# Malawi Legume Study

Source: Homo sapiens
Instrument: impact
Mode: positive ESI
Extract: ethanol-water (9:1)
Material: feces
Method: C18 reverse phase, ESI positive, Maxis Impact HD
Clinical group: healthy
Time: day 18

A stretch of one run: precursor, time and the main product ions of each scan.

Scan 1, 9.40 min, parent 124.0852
80.056	6
83.063	14
97.075	6
106.051	5
109.038	9
124.087	999

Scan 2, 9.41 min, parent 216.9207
80.924	521
80.947	999
82.943	608
90.976	912
118.071	543
148.926	565
156.140	565
158.962	673
202.106	369

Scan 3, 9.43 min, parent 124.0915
83.062	999
97.076	137

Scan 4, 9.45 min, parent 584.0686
80.948	666
184.894	169
190.900	272
195.971	231
201.045	128
216.921	287
233.030	118
284.189	123
325.059	159
380.065	128
380.756	164
380.978	149
387.198	123
399.931	133
410.764	128
455.049	149
482.994	128
522.737	149
536.356	123
553.337	159
554.864	164
557.911	133
569.271	123
573.630	174
582.190	195
582.310	143
582.372	999
584.065	748

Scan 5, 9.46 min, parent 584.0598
80.947	351
81.034	168
82.947	168
90.978	381
99.085	198
137.132	168
153.012	198
157.117	183
158.959	198
181.086	183
206.133	191
211.100	328
211.184	191
226.114	252
226.944	290
253.143	175
255.153	198
366.999	267
383.031	191
383.172	198
383.199	244
414.890	236
419.258	183
477.285	244
498.946	183
563.015	259
581.265	213
582.379	999

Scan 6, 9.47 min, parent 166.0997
81.041	17
84.045	35
107.012	14
107.062	38
108.083	17
121.064	20
123.038	16
123.085	22
124.087	875
125.072	46
125.092	50
126.074	47
148.081	22
149.087	44
150.072	23
151.011	23
166.098	999

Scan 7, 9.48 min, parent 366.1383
90.968	190
100.085	264
104.008	198
105.070	157
123.049	248
132.988	240
135.120	380
141.128	190
163.071	140
180.030	173
181.082	198
184.889	388
193.089	289
211.084	190
216.999	182
222.913	165
223.962	355
243.097	388
250.878	264
252.872	215
291.188	248
293.145	281
293.913	182
297.031	149
297.045	215
309.162	157
364.137	289
366.138	999

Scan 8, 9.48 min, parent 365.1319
90.976	230
121.065	37
126.028	60
137.060	43
140.975	47
158.962	183
159.964	45
184.888	164
191.013	37
221.114	45
226.947	177
227.124	49
227.949	37
229.073	39
250.107	33
250.863	33
251.093	33
252.874	74
320.855	41
322.095	51
322.980	37
365.135	999

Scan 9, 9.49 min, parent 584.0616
81.031	92
82.947	143
101.101	139
118.968	88
173.131	111
195.952	96
195.973	111
235.966	104
254.973	100
264.174	100
278.121	100
300.219	135
327.093	111
331.071	92
345.182	100
349.147	88
350.966	135
361.009	96
403.862	139
416.776	100
449.145	127
452.354	96
485.985	111
494.287	104
515.008	108
581.271	239
582.366	143
584.061	999

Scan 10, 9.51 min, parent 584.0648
87.045	101
102.126	108
142.060	84
181.083	81
219.137	71
226.960	105
252.127	74
255.085	74
293.146	88
302.863	84
340.329	88
344.314	91
348.982	91
376.949	74
381.241	81
399.939	135
419.233	108
447.896	71
450.290	71
481.514	108
490.858	145
513.163	71
543.030	88
554.300	71
581.376	142
581.576	125
582.365	483
584.062	999

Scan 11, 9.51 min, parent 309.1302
82.946	59
90.977	88
117.056	71
123.078	73
137.093	85
150.065	79
176.959	82
228.221	79
237.099	65
270.278	50
307.191	76
307.224	50
309.134	999

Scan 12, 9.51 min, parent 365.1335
90.980	67
133.102	67
139.076	111
158.966	134
162.999	67
184.889	235
185.065	67
214.153	83
223.091	105
224.933	102
235.131	80
237.085	76
279.156	57
298.996	67
305.148	64
318.998	92
321.166	64
322.975	95
346.982	80
363.187	70
363.245	99
365.135	999

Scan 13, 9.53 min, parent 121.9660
82.066	70
105.068	83
121.967	999

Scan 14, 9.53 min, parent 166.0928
80.950	23
83.062	44
84.032	19
107.060	17
107.086	18
123.089	21
124.066	47
124.087	999
125.079	131
126.077	17
137.969	15
148.093	27
149.086	23
149.113	24

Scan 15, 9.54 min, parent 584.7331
115.080	203
123.041	203
135.008	487
190.023	252
233.077	211
235.166	195
246.070	219
246.985	211
263.200	227
263.946	219
263.966	260
292.095	211
325.155	195
337.102	414
360.053	292
399.932	430
417.064	211
458.709	211
467.904	292
517.307	268
520.986	308
535.907	203
558.810	284
572.907	227
582.358	422
582.850	317
583.232	203
584.735	999

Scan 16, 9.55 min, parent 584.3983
140.070	103
180.872	95
184.889	194
190.898	103
191.021	99
195.963	133
209.086	110
217.955	99
226.949	106
233.026	103
248.862	137
280.895	103
310.886	118
316.851	106
367.137	129
381.161	106
389.259	106
420.284	179
428.174	106
453.370	140
511.260	99
565.010	194
567.524	122
580.792	99
581.378	133
582.367	486
582.868	228
584.396	999

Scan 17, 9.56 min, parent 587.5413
132.985	56
151.079	54
158.963	70
168.040	51
180.952	48
216.927	61
218.924	56
219.053	48
226.954	148
274.259	49
286.900	49
352.804	124
352.897	113
354.890	51
362.182	75
368.955	73
396.981	61
402.947	56
426.927	57
481.198	53
528.359	56
584.069	121
584.396	408
584.542	70
584.732	177
585.060	57
585.384	75
587.550	999

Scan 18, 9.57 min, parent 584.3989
101.097	130
118.973	130
138.098	148
159.073	142
184.890	284
185.886	130
234.020	142
234.982	204
285.286	160
310.847	179
313.238	130
324.319	160
330.905	136
362.181	142
426.790	185
449.214	185
494.919	148
511.243	130
538.994	247
541.118	210
541.409	142
542.975	166
559.727	160
559.854	136
580.574	130
582.379	752
582.869	611
584.395	999

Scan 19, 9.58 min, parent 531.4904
80.949	34
90.979	117
119.084	40
133.087	36
152.964	33
158.863	34
158.965	208
173.095	31
184.889	57
190.022	41
190.904	36
226.952	778
227.946	47
244.968	80
260.859	38
270.984	37
299.856	31
339.042	31
347.081	33
362.100	50
384.187	30
425.651	50
436.936	34
443.810	43
461.281	38
471.057	48
487.679	30
531.485	999

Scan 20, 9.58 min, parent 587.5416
80.929	140
80.952	184
82.945	345
87.036	173
190.997	167
191.017	184
203.105	135
216.918	292
219.136	130
226.948	146
248.160	194
252.955	130
335.009	140
352.799	189
352.898	205
368.957	270
380.956	124
420.884	151
420.966	194
444.164	140
494.891	130
583.883	194
584.061	319
584.336	167
584.401	999
584.735	637
585.068	275
585.408	248

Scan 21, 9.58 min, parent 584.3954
158.965	106
162.908	122
184.890	84
189.012	95
190.900	205
195.937	91
226.949	122
263.961	103
306.128	122
310.828	91
322.944	144
369.003	91
417.693	91
436.990	140
492.048	114
518.969	137
527.313	95
530.381	91
545.771	114
564.001	95
580.998	103
581.295	129
581.351	129
581.466	186
582.367	319
582.452	84
582.885	342
584.398	999

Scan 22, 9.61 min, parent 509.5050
90.979	104
107.971	175
165.084	98
184.889	282
191.014	98
235.130	91
239.088	101
253.264	205
254.246	999
255.251	316
271.252	98
271.270	168
281.298	293
282.277	713
283.263	138
283.292	299
285.171	104
295.891	87
299.299	124
339.196	108
341.199	158
361.228	108
363.187	91
384.023	87
396.257	145
450.228	91
507.437	118
509.510	807

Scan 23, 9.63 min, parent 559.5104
90.979	124
158.968	407
216.917	70
218.921	70
226.914	67
226.950	293
254.982	81
284.910	113
285.125	67
286.979	97
291.017	81
326.874	94
326.957	70
342.767	73
345.114	67
352.799	121
354.799	86
357.196	67
376.917	78
422.982	73
430.907	86
446.705	86
473.988	100
488.669	75
515.306	89
524.331	70
535.822	67
559.514	999

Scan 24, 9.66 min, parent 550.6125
80.947	221
97.983	106
105.009	149
170.030	119
184.886	106
190.043	106
211.093	123
216.921	145
218.914	136
223.096	149
226.952	174
233.985	111
254.055	123
255.002	145
296.335	128
298.344	999
299.298	179
299.353	374
323.136	123
342.948	119
357.811	140
483.091	115
503.833	111
520.645	128
547.298	157
548.618	213
548.653	187
548.867	213

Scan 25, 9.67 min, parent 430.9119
80.947	91
87.973	64
90.980	274
110.988	78
135.012	56
140.954	83
147.018	62
157.890	62
158.962	376
181.010	59
184.889	140
190.027	91
190.975	64
191.011	91
199.059	78
226.951	999
234.066	75
237.979	59
261.034	72
294.249	67
294.939	72
295.900	64
304.854	62
336.336	81
382.684	64
428.312	204
429.277	532
429.320	132

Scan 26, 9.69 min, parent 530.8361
90.956	71
90.975	330
152.969	65
158.964	494
172.032	65
190.050	76
225.107	47
226.870	52
226.952	999
227.963	63
228.953	43
241.047	52
254.150	99
283.091	50
291.160	60
332.322	45
362.916	50
375.225	54
381.125	60
399.931	52
402.152	47
404.917	45
407.127	63
412.950	45
436.935	47
472.253	80
494.084	52
528.206	45

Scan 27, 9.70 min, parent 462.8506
90.977	548
146.919	40
158.963	546
170.035	64
172.984	52
190.020	44
191.008	42
210.055	36
226.952	999
227.022	52
228.289	36
240.981	92
241.969	44
258.996	36
292.988	40
294.914	52
310.772	58
313.200	58
322.967	46
326.852	58
352.803	40
397.198	40
414.952	64
446.399	52
460.294	54
460.337	48
461.254	96
461.280	72

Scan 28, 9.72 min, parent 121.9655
121.967	999
122.071	165
122.101	159

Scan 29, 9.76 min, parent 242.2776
86.993	256
90.957	351
90.977	310
106.953	310
107.967	999
156.054	324
158.099	283
168.057	297
175.038	378
181.057	378
184.891	580
195.972	243
197.031	351
212.885	337
214.989	283
239.878	378

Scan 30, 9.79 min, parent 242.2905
90.977	999
106.954	392
107.966	488
126.035	285
130.067	357
130.965	214
142.126	262
162.104	321
168.933	321
170.069	262
175.057	202
197.991	309
199.100	238
